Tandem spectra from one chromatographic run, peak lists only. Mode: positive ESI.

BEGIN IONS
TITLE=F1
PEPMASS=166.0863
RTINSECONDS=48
84.9561 99
120.0798 436
121.0819 132
124.0908 46
131.0506 52
149.0627 80
162.0079 38
166.0846 999
END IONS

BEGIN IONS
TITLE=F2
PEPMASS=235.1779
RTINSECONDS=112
86.0950 293
139.0740 80
217.1069 80
235.1811 999
END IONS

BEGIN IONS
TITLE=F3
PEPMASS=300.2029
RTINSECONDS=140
133.0870 182
168.0421 117
201.0406 70
209.0861 72
261.0264 62
273.1133 64
283.1739 999
283.2527 48
284.1789 89
284.2440 22
285.1762 50
300.2002 193
END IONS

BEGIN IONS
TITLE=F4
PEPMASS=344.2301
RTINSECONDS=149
89.0596 34
133.0824 91
134.0830 39
177.1164 119
178.1138 39
193.0497 16
209.1498 52
211.1080 35
239.1445 37
240.1377 51
283.1180 30
291.1334 29
327.2003 999
327.8745 13
328.2058 238
329.2170 41
344.2317 298
END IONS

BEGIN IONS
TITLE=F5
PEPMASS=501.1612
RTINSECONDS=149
235.0470 81
271.0921 57
297.0466 67
314.0281 77
317.0842 71
317.1077 101
357.6889 32
369.0116 22
369.1002 53
385.1408 48
406.9750 106
426.2847 49
456.0577 71
477.0252 74
501.1597 999
END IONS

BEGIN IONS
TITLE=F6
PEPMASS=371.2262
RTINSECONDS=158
89.0590 132
133.0883 465
177.1110 203
253.0719 86
266.1676 71
283.1751 206
333.0363 122
345.0881 92
355.2274 86
369.1847 127
371.2317 999
END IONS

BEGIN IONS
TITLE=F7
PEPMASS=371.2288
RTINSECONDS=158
89.0546 136
109.0675 113
133.0820 478
177.1111 232
187.0768 87
221.1336 85
239.1425 94
247.9290 70
277.0740 77
283.1742 211
294.9361 76
319.1623 60
327.1930 32
369.1822 62
371.2238 999
END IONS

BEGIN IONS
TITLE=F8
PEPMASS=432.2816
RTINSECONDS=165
133.0837 185
175.0787 24
175.0922 21
177.0211 23
177.1113 133
197.1605 18
219.1207 23
221.1350 69
263.0857 17
265.1667 18
267.9441 24
295.1093 11
309.1902 32
327.1839 24
327.2081 47
328.2038 20
372.0034 27
372.2296 34
385.1128 27
390.0050 24
411.0841 20
412.1414 16
415.2537 999
416.2587 166
417.2646 50
432.2812 517
END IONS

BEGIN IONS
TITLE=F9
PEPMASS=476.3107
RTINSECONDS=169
133.0811 154
134.0881 135
151.0394 145
159.0779 147
177.1128 114
179.0367 135
239.1545 119
270.0876 64
271.1064 228
284.1826 116
287.3111 40
309.1992 88
313.2135 85
392.0183 62
397.2484 76
417.0560 40
417.1713 64
456.5271 57
458.2798 66
459.2773 999
459.5279 31
460.2756 90
END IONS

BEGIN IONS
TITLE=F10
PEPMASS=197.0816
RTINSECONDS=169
118.0611 116
121.0621 105
151.0286 103
174.0224 108
174.9690 97
174.9877 232
179.1130 108
197.0830 999
END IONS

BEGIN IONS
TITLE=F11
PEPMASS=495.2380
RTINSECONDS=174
137.0202 73
163.0716 76
193.0237 106
206.0742 45
258.9292 69
277.0872 34
279.1413 77
279.2335 54
280.1172 50
319.1416 66
327.1316 47
375.2343 77
409.8390 41
427.1608 71
437.2354 74
438.2347 131
438.2699 79
457.1111 92
475.2862 83
495.2429 999
END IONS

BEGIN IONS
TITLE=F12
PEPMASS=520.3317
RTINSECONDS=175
103.0354 155
133.0872 120
133.1181 41
173.0834 126
177.1151 120
221.1440 126
227.1589 97
239.0889 108
249.1167 87
283.1678 102
327.2012 102
339.1337 70
342.1193 116
407.1339 66
455.1959 83
498.3265 79
501.2451 66
503.3054 270
504.3111 50
516.0541 41
518.2607 79
520.3271 999
END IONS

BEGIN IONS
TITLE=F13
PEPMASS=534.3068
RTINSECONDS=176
103.0421 254
133.0846 205
177.1092 262
204.0866 190
221.1187 205
266.1671 194
294.9672 118
337.1589 49
367.1931 118
391.1276 53
411.1115 163
443.1362 122
469.2058 106
480.2013 129
485.2569 106
499.2893 125
500.2818 114
517.2713 357
518.2935 87
519.6741 46
522.8996 57
534.3056 999
END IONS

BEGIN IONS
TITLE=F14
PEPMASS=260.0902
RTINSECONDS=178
207.1558 235
223.1662 173
260.0936 999
END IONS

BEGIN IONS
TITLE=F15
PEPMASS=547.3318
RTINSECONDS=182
89.0598 161
115.9574 212
131.0717 237
133.0843 999
177.1125 898
221.1403 428
261.1258 186
265.1637 432
266.1794 135
283.1705 212
284.1748 207
290.3335 127
301.0272 339
309.1885 195
310.1976 140
329.2175 119
335.0933 114
365.0677 237
365.1576 347
369.0981 119
385.1815 203
401.1221 216
459.2845 186
497.2737 216
504.3166 203
523.0681 161
529.3400 131
545.2019 131
END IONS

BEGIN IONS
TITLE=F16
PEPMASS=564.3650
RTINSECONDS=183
97.0242 189
133.0846 163
173.0103 124
177.1132 461
191.0909 107
220.0665 129
255.0203 132
260.1524 129
263.1567 101
265.1686 113
267.1759 129
291.0352 129
307.1594 203
341.0498 104
342.0800 115
354.0125 155
360.0446 107
397.1037 101
505.1396 118
506.1345 101
519.1025 132
526.4112 160
535.1586 160
544.2909 124
547.3311 461
548.3390 321
561.3141 239
564.3651 999
END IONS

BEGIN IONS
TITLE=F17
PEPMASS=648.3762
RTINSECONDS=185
119.0467 126
133.0840 255
155.0677 99
159.1019 144
173.0795 295
177.1106 156
219.1308 124
221.1309 102
236.0220 166
271.0933 94
277.1747 84
287.1200 126
290.0228 151
345.2036 208
391.1268 102
403.1295 104
437.0799 30
447.0706 55
470.8636 102
482.2627 47
499.0866 154
511.1434 92
531.1403 149
543.2906 57
585.2321 99
631.3552 955
648.3704 999
END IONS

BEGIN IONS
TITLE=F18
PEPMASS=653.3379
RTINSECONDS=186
151.0733 46
181.0548 69
185.0252 50
219.1003 63
267.1569 52
307.1488 33
349.1661 31
353.0532 58
393.1928 48
417.1035 26
467.7044 57
480.2858 11
492.9915 33
495.1482 36
513.1645 19
551.1302 52
588.2861 47
622.0131 64
644.3819 13
651.3621 49
653.3359 999
END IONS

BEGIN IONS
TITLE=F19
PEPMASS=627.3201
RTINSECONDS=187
181.2053 30
271.0909 130
274.0726 48
303.0891 110
329.1100 110
339.0117 80
357.3926 123
369.0404 130
383.2042 82
433.0722 69
442.1745 43
443.0346 55
485.0203 73
525.2732 85
535.0760 151
542.0015 89
547.0560 41
569.3221 402
570.2936 48
593.4332 39
624.0198 41
624.3895 91
625.0419 78
625.3128 112
627.3174 999
END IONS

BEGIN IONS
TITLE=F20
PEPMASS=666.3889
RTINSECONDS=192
104.8474 51
137.0588 228
163.0935 142
168.0348 199
177.1133 211
245.0478 140
252.0863 100
297.0849 168
307.1645 159
325.2374 128
336.0922 145
365.2477 48
365.3130 40
396.1033 114
427.1059 108
517.0787 77
533.1364 91
540.2191 51
572.8939 65
631.1387 57
639.2888 122
649.3639 145
666.3951 999
END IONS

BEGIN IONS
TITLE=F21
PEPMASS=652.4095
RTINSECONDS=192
133.0853 132
177.1174 280
181.0492 264
221.1428 125
235.1119 74
247.0950 113
249.1028 72
277.0923 60
283.1721 83
313.1919 132
329.0919 118
340.9422 125
341.1844 99
360.0179 79
423.1920 141
459.0522 51
635.3694 176
636.3887 86
649.3512 150
650.0578 127
652.4042 999
END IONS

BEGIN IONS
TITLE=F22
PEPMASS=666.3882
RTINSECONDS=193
103.0382 339
104.0388 55
134.0920 57
140.0692 77
177.1136 73
242.0173 26
269.1419 37
285.9640 41
301.0412 60
307.0978 43
307.1492 35
340.9260 54
341.0618 33
349.0955 31
386.9966 65
411.2240 56
425.2514 32
460.1023 44
540.1472 48
553.1164 44
605.3312 40
622.0242 24
649.3797 93
650.3464 28
651.2000 23
651.3669 28
663.2987 40
666.3895 999
END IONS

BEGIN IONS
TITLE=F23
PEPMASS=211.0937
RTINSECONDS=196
137.0944 474
152.9473 624
160.0579 375
167.0674 999
206.0374 300
END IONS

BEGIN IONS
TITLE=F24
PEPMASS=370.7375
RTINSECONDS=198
89.0611 377
102.0676 271
103.0353 284
131.0691 394
133.0833 999
163.0068 93
217.1076 186
225.0246 144
251.1558 165
283.1797 313
287.1586 152
310.1890 152
347.1064 140
351.1437 110
368.2224 436
END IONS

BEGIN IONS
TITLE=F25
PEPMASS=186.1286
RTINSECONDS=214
75.0220 99
81.0700 84
93.0397 97
97.0285 79
101.0407 113
143.0149 128
145.1056 111
163.0906 50
163.1129 641
164.1155 246
177.0215 51
180.1098 65
181.1239 371
186.1315 999
END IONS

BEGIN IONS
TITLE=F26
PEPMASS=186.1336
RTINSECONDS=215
107.0492 105
120.0509 42
121.0956 112
123.0773 150
127.0891 103
145.1076 285
145.9270 103
146.9618 140
162.0050 89
163.1161 999
163.9682 204
164.1204 215
170.0560 154
181.1257 105
186.1315 838
END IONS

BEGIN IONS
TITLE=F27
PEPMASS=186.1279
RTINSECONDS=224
96.0554 63
114.9726 83
121.0634 88
125.0551 87
127.0924 117
145.1057 101
150.0929 78
163.1114 999
166.9854 90
180.0199 88
181.1227 211
181.9547 57
186.1311 422
END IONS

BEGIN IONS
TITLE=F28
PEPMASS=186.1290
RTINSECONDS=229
79.0221 63
127.0901 79
145.1022 190
146.1087 107
163.1147 999
164.1111 82
169.9724 40
177.0176 128
181.1239 422
182.1405 59
186.1298 607
END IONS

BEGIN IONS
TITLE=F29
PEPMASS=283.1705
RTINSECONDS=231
107.0462 999
107.0872 268
108.0530 228
149.0867 48
169.1055 204
189.1230 272
194.0709 280
END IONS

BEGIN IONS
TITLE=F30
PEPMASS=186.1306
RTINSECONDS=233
75.0240 79
93.0332 89
95.0145 87
99.0574 102
107.0498 85
128.9460 66
139.0761 89
141.0909 110
141.9506 93
145.1036 272
146.9599 56
149.9894 110
163.1168 999
181.1232 230
182.1191 57
186.1309 774
END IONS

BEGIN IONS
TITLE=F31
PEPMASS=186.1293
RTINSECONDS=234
93.0350 138
95.0119 88
97.0325 82
143.0817 21
143.9970 79
144.0914 64
145.1047 155
163.1149 999
164.1160 178
177.0238 77
181.1253 240
182.1317 81
186.1307 860
END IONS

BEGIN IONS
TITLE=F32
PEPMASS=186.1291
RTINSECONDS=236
109.0625 65
121.0692 49
127.0925 100
145.1075 59
159.0828 61
161.0957 43
163.1150 999
164.1165 147
181.1226 256
181.9550 50
186.1299 836
END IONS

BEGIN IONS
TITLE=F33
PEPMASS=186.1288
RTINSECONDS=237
75.0229 55
79.0214 66
99.0607 66
101.0431 37
107.0537 25
114.9716 58
127.0954 203
145.1027 393
163.1154 999
164.1122 58
175.0256 46
181.1234 273
182.1295 50
186.1326 574
END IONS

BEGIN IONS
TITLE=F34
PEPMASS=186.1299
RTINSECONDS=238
75.0244 62
97.0460 45
100.0629 64
121.0643 49
127.0899 46
129.0690 58
146.1019 74
163.1148 999
164.1177 55
181.1257 112
186.1300 606
END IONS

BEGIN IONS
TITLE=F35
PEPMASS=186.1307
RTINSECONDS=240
93.0684 93
99.0605 116
127.0911 182
145.1069 267
163.1115 999
163.9025 30
164.1162 145
181.1230 409
182.1264 67
186.1319 944
END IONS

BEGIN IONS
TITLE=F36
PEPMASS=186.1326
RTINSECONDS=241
95.0146 90
99.0636 36
107.0458 38
108.9816 22
116.9655 41
127.0932 46
145.0937 57
146.1082 42
153.9551 66
155.1078 51
163.1140 999
163.9322 49
164.1185 180
177.0157 49
181.0891 54
181.1260 243
183.1195 41
186.1313 952
END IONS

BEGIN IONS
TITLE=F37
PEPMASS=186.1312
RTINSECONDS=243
75.0225 65
89.0407 32
95.0150 26
101.0435 32
118.9668 20
121.0635 65
127.0944 141
145.0993 33
153.0056 26
163.1127 999
163.1759 13
164.1165 87
167.0880 38
181.1239 449
182.1319 67
186.1309 619
END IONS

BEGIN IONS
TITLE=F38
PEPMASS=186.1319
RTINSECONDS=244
89.0407 54
93.0395 50
101.0388 44
103.0562 57
111.0464 72
125.0631 42
127.0930 83
139.0777 46
145.1032 232
146.1116 57
163.1156 999
164.1191 136
167.1461 43
169.0854 35
179.9800 54
181.1271 322
182.1304 45
186.1305 758
END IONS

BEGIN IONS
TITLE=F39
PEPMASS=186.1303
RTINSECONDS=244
85.0996 40
89.0425 42
127.0893 67
145.1040 172
161.1074 57
163.1139 999
163.9983 37
164.1208 218
165.1187 47
181.1237 157
186.1290 449
END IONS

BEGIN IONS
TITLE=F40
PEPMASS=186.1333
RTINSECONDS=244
75.0245 42
79.0219 57
93.0344 43
95.0173 41
99.0590 49
100.0569 55
111.0445 58
118.0752 48
142.0939 42
145.1029 113
163.1130 685
164.1235 80
181.1248 344
186.1296 999
END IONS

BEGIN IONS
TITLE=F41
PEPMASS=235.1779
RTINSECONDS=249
86.0941 199
231.9293 46
235.1806 999
END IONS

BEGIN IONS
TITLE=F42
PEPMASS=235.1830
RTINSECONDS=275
86.0947 404
120.0802 112
183.1072 68
192.9459 82
213.2396 26
218.0928 88
235.1803 999
END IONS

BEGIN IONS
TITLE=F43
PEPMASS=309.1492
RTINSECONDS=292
121.0992 687
123.0799 458
133.0686 135
153.0819 520
157.0640 302
159.0760 531
161.0561 416
162.0715 707
175.0769 760
178.0704 593
179.0817 208
183.0773 489
191.0793 905
194.1237 520
201.0896 312
229.0898 541
235.0743 999
236.0825 447
249.1161 198
260.9881 426
267.1013 666
268.1028 343
277.1288 562
282.1482 489
292.2069 510
END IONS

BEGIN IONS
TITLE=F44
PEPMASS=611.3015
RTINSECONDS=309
99.0819 30
123.0382 26
133.0910 42
172.1096 43
182.0768 33
183.1660 37
191.1444 31
211.0915 29
215.0970 25
228.0669 42
267.0415 32
272.0982 52
285.1697 32
297.1299 39
309.0175 40
310.1735 33
323.1844 41
337.1042 42
383.1777 26
416.0279 32
423.1929 117
424.2055 38
425.2210 27
437.2080 77
465.2921 26
574.1165 33
592.3458 33
611.2977 999
END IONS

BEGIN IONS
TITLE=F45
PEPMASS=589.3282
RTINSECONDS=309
107.0820 137
133.0878 195
155.1443 198
157.0860 474
168.1016 124
172.0997 155
175.0996 198
189.1083 182
213.1107 187
215.1225 134
227.1287 999
228.1304 264
243.9672 124
245.1505 169
307.1431 137
365.1894 129
383.2061 216
383.2227 179
397.2227 322
398.2273 132
401.2162 540
415.2292 519
453.2103 174
509.3578 187
535.2876 148
553.2958 192
571.3067 585
589.3264 224
END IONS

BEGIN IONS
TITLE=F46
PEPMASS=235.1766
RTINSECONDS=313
86.0970 999
93.9688 187
211.9603 165
217.1039 165
END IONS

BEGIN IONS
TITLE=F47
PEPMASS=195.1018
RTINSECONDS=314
123.0780 120
167.0705 999
168.0715 186
169.9415 63
195.1054 730
END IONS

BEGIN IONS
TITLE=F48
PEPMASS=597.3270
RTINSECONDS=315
87.0478 97
133.0848 129
165.0859 78
177.1102 59
186.1041 49
209.1167 64
213.1291 65
227.1328 71
228.1271 70
229.9865 106
233.1664 68
251.1153 51
303.0773 65
309.1922 55
367.2073 62
378.9590 58
394.2299 54
409.2174 224
410.2133 81
437.1974 111
438.1872 61
439.2061 71
481.3068 88
511.2979 68
577.3549 64
595.3054 71
595.3531 280
597.3231 999
END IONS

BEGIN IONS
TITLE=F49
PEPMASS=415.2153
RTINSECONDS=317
93.0742 145
103.0576 165
107.0857 131
119.0849 999
120.0927 281
136.0865 100
145.9363 88
242.0418 115
255.1339 113
259.0446 46
281.1312 115
288.0509 78
END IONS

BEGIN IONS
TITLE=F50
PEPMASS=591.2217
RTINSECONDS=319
93.0639 84
107.0467 94
121.0992 75
137.0597 509
151.0757 181
160.0542 183
163.0755 70
171.0779 203
173.0573 82
175.0753 90
177.1094 122
183.1789 79
189.0894 212
191.1091 100
203.1034 212
205.0492 355
221.1218 126
247.0611 999
248.0590 131
265.0730 78
294.1649 90
295.1382 116
327.1508 257
327.1969 111
403.1740 75
507.2832 81
556.3175 96
591.2231 218
END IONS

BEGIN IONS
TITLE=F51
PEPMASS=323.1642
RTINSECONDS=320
108.0516 594
117.0709 500
133.0631 551
149.0573 396
151.0739 594
176.0833 999
177.0912 956
184.0032 482
185.0948 413
189.0910 370
193.0788 146
200.0796 465
230.1279 491
240.0787 379
245.0917 387
247.1124 215
250.0947 318
273.1223 370
280.1035 327
282.1240 413
291.1274 413
321.2088 310
321.2327 456
END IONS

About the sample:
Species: Homo sapiens
MS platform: maXis
Study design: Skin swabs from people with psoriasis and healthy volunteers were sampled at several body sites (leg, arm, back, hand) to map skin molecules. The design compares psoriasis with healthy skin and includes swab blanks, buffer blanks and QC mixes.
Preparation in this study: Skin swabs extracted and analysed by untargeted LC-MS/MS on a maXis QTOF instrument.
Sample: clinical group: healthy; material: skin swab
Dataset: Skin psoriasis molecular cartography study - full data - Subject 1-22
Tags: Skin, Psoriasis
